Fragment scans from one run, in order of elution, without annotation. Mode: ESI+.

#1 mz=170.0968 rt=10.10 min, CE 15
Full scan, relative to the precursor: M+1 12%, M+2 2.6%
strong (>30%): 111.046 111.087 157.091 170.094

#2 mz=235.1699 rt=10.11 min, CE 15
strong (>30%): 107.074 108.054 116.012 119.018 132.992 181.046 221.956

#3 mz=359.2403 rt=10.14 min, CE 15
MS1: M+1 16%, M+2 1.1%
strong (>30%): 320.120 359.241
medium (5-30%): 193.787 206.119 209.012 234.982 241.077 243.110 288.980 290.187 302.823 313.193 323.765 329.376

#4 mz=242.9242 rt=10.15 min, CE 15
strong (>30%): 110.098 119.086 165.071 189.106 192.080 201.166 223.138 231.082

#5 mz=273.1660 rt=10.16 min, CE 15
strong (>30%): 190.028 227.056 231.100 273.168
medium (5-30%): 137.088 201.089 256.109

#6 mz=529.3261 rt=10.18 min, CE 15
strong (>30%): 131.936 171.846 173.052 182.989 185.931 232.081 269.709 275.929 279.958 297.304 390.323 405.802 430.265 456.004 457.125 459.368 460.376 502.586 504.990 514.995 517.558 529.323

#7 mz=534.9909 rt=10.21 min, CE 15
strong (>30%): 276.982 286.308 299.085 322.853 325.070 326.961 339.158 361.260 493.329

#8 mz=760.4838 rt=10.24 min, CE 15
strong (>30%): 134.819 184.072 200.866 216.916 218.916 226.954 259.145 266.826 284.813 362.875 378.908 383.243 420.797 503.304 562.744 607.016 622.386 662.850 694.431 694.446 719.555 740.710

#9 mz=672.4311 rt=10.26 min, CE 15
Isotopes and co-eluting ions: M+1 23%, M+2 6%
strong (>30%): 672.433
weak (<5%): 108.912 190.229 232.873 271.986 322.745 327.333 344.976 348.788 393.165 405.909 406.741 414.940 464.416 468.347 482.541 504.803 541.674 560.781 572.271 602.596 652.625

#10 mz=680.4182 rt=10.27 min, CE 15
strong (>30%): 144.927 203.096 216.839 218.783 227.089 261.269 265.245 429.157 447.344 515.793 526.107 544.855 545.124 547.317 559.567 635.498 650.428 651.418 656.921 678.691 680.410 680.425

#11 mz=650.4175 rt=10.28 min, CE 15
strong (>30%): 650.417
medium (5-30%): 450.396
weak (<5%): 106.950 127.026 305.080 317.205 369.393 371.801 384.884 405.982 433.320 439.896 510.895 522.910 555.837 593.839 602.093 606.566 606.844 609.823 629.042 644.722

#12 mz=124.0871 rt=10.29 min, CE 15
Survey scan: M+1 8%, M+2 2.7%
strong (>30%): 124.086

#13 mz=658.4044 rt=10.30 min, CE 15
strong (>30%): 112.896 173.081 244.853 300.791 332.332 387.095 394.987 413.862 479.669 520.273 530.259 537.473 563.908 570.468 586.682 593.550 597.352 626.665 629.908 641.650 651.058 658.405

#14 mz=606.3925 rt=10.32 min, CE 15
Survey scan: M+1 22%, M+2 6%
strong (>30%): 606.391
medium (5-30%): 181.204 200.864 262.168 279.154 422.839 455.698 513.545 531.079 542.596 543.477 554.631 599.288
weak (<5%): 104.895 207.190 233.778 326.731 388.160 400.766 417.328 473.574 539.799

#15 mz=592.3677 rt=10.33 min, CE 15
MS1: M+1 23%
strong (>30%): 220.000 360.690 379.291 540.305 543.645 547.235 592.362 592.374
medium (5-30%): 195.244 206.926 242.300 272.923 275.322 296.983 308.864 322.907 351.106 377.687 484.043 523.295 564.460 575.570

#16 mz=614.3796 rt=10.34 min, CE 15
strong (>30%): 100.079 125.962 184.890 270.849 270.995 279.958 293.998 300.283 341.918 353.152 391.130 401.315 422.515 471.186 471.868 472.292 473.842 508.730 525.966 535.067 546.045 565.888

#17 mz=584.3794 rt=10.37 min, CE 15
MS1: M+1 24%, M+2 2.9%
strong (>30%): 125.077 240.006 362.768 448.810 461.246 584.375
medium (5-30%): 200.860 410.106 538.091

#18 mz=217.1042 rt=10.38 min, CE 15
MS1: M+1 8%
strong (>30%): 123.042 124.090 135.069 147.078 155.074 161.098 177.092
medium (5-30%): 118.054 121.077 139.088 144.045 149.119 160.084

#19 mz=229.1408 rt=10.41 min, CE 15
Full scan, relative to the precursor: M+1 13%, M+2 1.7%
strong (>30%): 229.141
medium (5-30%): 119.060 124.089 129.018 129.046 132.055 139.057 151.041 158.098 196.105 199.095 203.123 212.890 216.077 225.146
weak (<5%): 118.062 213.052

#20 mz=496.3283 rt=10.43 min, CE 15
strong (>30%): 150.051 158.962 295.829 383.934 385.122 436.022 457.394 470.994 487.589

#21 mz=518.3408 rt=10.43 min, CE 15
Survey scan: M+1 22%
strong (>30%): 202.965 266.832 299.053 310.754 329.108 379.185 431.123 439.076 459.401 478.383 498.367 503.429
medium (5-30%): 173.004 418.240

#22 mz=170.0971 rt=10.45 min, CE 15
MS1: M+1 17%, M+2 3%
strong (>30%): 105.920 111.854 117.059 127.053 132.950 139.847 140.126 140.995 152.062 153.070 157.831 160.146 160.165 167.075 170.099

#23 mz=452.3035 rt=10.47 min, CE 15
strong (>30%): 189.023 292.825 329.808 361.446 389.440 414.275 421.236 437.134 438.284 449.095

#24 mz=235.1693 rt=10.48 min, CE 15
strong (>30%): 107.074 108.048 110.980 119.085 124.055 135.081 141.049 179.104 185.807 192.117
medium (5-30%): 116.048 136.101

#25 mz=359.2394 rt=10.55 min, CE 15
strong (>30%): 359.239
medium (5-30%): 106.086 112.921 119.086 131.124 195.127 195.970 206.955 290.147 311.954 327.069 335.102

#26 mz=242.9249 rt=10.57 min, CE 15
strong (>30%): 144.060 147.074 160.137 172.053 200.072 202.140 215.163 226.081 231.085

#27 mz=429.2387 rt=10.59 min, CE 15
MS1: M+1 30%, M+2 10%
strong (>30%): 103.964 113.901 117.034 134.105 151.946 200.228 260.842 271.773 290.868 304.984 310.290 311.292 327.141 331.335 333.866 348.657 363.721 369.125 383.293 407.884 422.887 427.167

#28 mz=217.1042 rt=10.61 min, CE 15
strong (>30%): 104.037 115.056 121.065 134.072 135.091 136.021 141.008 143.039 145.099 146.058 147.047 147.091 154.070 160.113 200.095 217.106

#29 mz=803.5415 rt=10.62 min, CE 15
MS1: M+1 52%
strong (>30%): 200.862 231.017 246.124 301.137 401.139 413.254 462.866 513.770 526.449 570.948 593.925 613.896 614.724 713.590 735.635 759.491
medium (5-30%): 122.926 158.964 294.000 325.104 535.317 643.491

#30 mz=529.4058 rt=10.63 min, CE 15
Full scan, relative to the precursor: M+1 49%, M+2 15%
strong (>30%): 116.845 123.141 158.963 188.028 233.072 242.927 289.899 311.078 314.081 315.705 322.806 327.120 387.676 450.857 485.179 489.934 496.160 529.400 529.413

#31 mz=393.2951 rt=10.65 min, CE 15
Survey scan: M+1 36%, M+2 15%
strong (>30%): 106.099 150.894 162.997 173.822 185.097 238.791 260.973 264.316 304.972 306.239 310.034 317.146 332.273 347.662 356.689 358.863 365.673 375.810 376.263 376.702 377.114 391.456

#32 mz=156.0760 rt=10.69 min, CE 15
strong (>30%): 141.051

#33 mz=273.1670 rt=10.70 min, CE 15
strong (>30%): 202.096 273.168
medium (5-30%): 148.086 180.076 192.881 197.138 200.128 216.946

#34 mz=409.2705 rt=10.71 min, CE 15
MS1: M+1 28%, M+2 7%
strong (>30%): 130.157 285.910 297.119 320.183 351.210

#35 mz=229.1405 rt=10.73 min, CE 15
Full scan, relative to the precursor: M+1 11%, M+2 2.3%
strong (>30%): 133.102 229.142
medium (5-30%): 135.089 135.101 147.091 151.037 159.107 160.074 164.117 172.071 174.091 179.038 183.083 185.087 187.005 201.073

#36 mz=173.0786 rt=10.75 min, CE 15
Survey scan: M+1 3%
strong (>30%): 135.096

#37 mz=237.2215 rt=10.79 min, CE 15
strong (>30%): 111.083 115.070 137.128 148.945 161.094 180.094 205.056 222.103 223.097

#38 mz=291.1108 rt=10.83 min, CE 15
strong (>30%): 119.013 145.011 146.074 161.060 176.115 181.046 187.063 190.138 228.123 236.121 245.104
medium (5-30%): 209.079

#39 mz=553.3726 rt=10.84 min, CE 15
strong (>30%): 117.071 176.995 196.979 198.873 284.824 318.046 352.803 365.158 370.907 426.857 475.059
medium (5-30%): 216.835 224.034 270.849 297.335 344.077

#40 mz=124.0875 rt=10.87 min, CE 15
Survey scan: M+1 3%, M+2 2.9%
strong (>30%): 124.089

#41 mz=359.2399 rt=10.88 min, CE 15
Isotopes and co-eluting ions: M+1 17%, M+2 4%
strong (>30%): 138.945 140.002 166.965 188.055 216.214 236.125 303.150 345.225 347.315 350.721 359.235 359.243
medium (5-30%): 304.705

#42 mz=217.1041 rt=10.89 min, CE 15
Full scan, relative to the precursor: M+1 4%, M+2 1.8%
strong (>30%): 119.020 128.060 131.087 136.022 149.084 162.128 173.050 175.096 188.119 190.066 198.057 205.052 217.101

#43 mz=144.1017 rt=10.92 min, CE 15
strong (>30%): 103.954 104.011 105.116 105.954 107.058 119.871 125.986 144.104

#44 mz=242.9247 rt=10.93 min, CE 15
strong (>30%): 115.962 119.062 121.077 124.090 143.966 146.074 148.090 158.111 160.009 167.077 174.042 176.141 181.043 199.127 201.160 225.044
medium (5-30%): 172.049

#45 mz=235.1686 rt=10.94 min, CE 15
strong (>30%): 125.060 148.082 153.128 154.122 177.073 181.053 183.039 213.078 220.104 235.168
medium (5-30%): 195.094

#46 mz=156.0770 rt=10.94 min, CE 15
strong (>30%): 109.507 156.078

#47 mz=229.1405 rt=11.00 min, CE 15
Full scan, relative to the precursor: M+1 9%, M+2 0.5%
strong (>30%): 151.037 229.140
medium (5-30%): 105.033 119.060 120.067 132.106 140.988 187.835 190.108

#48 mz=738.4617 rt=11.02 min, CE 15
strong (>30%): 139.916 166.083 216.835 296.693 420.253 433.498 456.837 468.385 476.755 517.591 523.324 534.708 538.933 622.698 657.405 687.139 697.736 709.460 720.693 722.889 723.905 732.229

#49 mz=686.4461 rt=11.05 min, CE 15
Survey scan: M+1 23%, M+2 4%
strong (>30%): 686.441 686.455
medium (5-30%): 142.074 238.066 258.069 327.819 332.720 338.286 348.722 386.704 391.178 420.367 424.775 426.329 485.434 583.274 640.007 660.223 662.271 668.825 670.921 678.976

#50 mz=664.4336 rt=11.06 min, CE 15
strong (>30%): 664.432
weak (<5%): 128.835 162.207 182.812 312.929 342.307 350.699 351.787 389.189 425.737 437.703 484.750 498.821 530.814 542.735 565.629 580.645 601.842 628.548 649.692 651.439 659.247

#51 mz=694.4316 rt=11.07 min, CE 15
strong (>30%): 421.105 694.435
medium (5-30%): 169.047 216.835 242.844 286.949 312.297 334.147 356.978 367.367 380.691 428.131 470.138 531.707 544.030 591.608 628.890 636.447 652.436 664.435 664.565 676.581

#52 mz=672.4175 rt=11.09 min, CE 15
strong (>30%): 133.088 357.152 467.262 468.339 507.067 593.182 598.811 642.431 672.410 672.422
medium (5-30%): 200.861 249.182 322.043 448.696 464.708 470.741 477.512 481.252 487.037 577.085 603.300 623.818

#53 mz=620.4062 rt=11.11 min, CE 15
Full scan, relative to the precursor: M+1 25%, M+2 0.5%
strong (>30%): 620.409
medium (5-30%): 104.848 170.987 227.791 239.854 311.177 346.849 348.896 411.996 513.612 560.251 594.584 603.873
weak (<5%): 141.085 151.928 194.170 268.060 271.088 512.933 560.552 565.925 567.116

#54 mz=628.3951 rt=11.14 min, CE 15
strong (>30%): 122.923 171.114 183.969 200.851 207.165 282.127 309.238 346.058 360.200 364.892 378.739 399.876 527.269 603.137 614.204 628.395

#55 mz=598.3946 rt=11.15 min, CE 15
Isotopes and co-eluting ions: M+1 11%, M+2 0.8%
strong (>30%): 598.399
medium (5-30%): 135.004 201.862 268.851 382.349 482.738 483.946 533.286
weak (<5%): 124.923 150.977 198.851 214.912 242.927 275.082 402.400 421.847

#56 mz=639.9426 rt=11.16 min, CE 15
strong (>30%): 209.017 232.810 232.894 238.933 283.259 299.106 300.192 571.257 583.257 584.041 614.617

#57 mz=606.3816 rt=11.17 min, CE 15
strong (>30%): 111.125 266.995 505.977 606.382
medium (5-30%): 184.887 209.901 261.170 311.221 336.827 336.835 378.273 407.170 430.827 484.953 495.276

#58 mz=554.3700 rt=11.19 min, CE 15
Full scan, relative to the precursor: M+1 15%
strong (>30%): 554.374
medium (5-30%): 162.152 230.258 263.793 269.049 271.849 278.104 282.818 284.268 312.140 315.824 331.714 365.255 384.926 397.773 404.088 433.705 454.225 457.085 518.560 549.239 551.030

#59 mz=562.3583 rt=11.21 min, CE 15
strong (>30%): 114.135 158.178 169.134 220.879 242.926 340.132 378.260 394.758 397.370 401.954 418.844 434.162 457.320 462.982 489.320 509.058 534.594 551.974 553.919 556.246

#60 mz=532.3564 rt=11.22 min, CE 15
strong (>30%): 261.050 487.319 532.360
medium (5-30%): 168.847 297.888 445.068 458.503 465.226 490.218 497.347

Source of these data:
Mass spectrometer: Waters SYNAPT G2-S
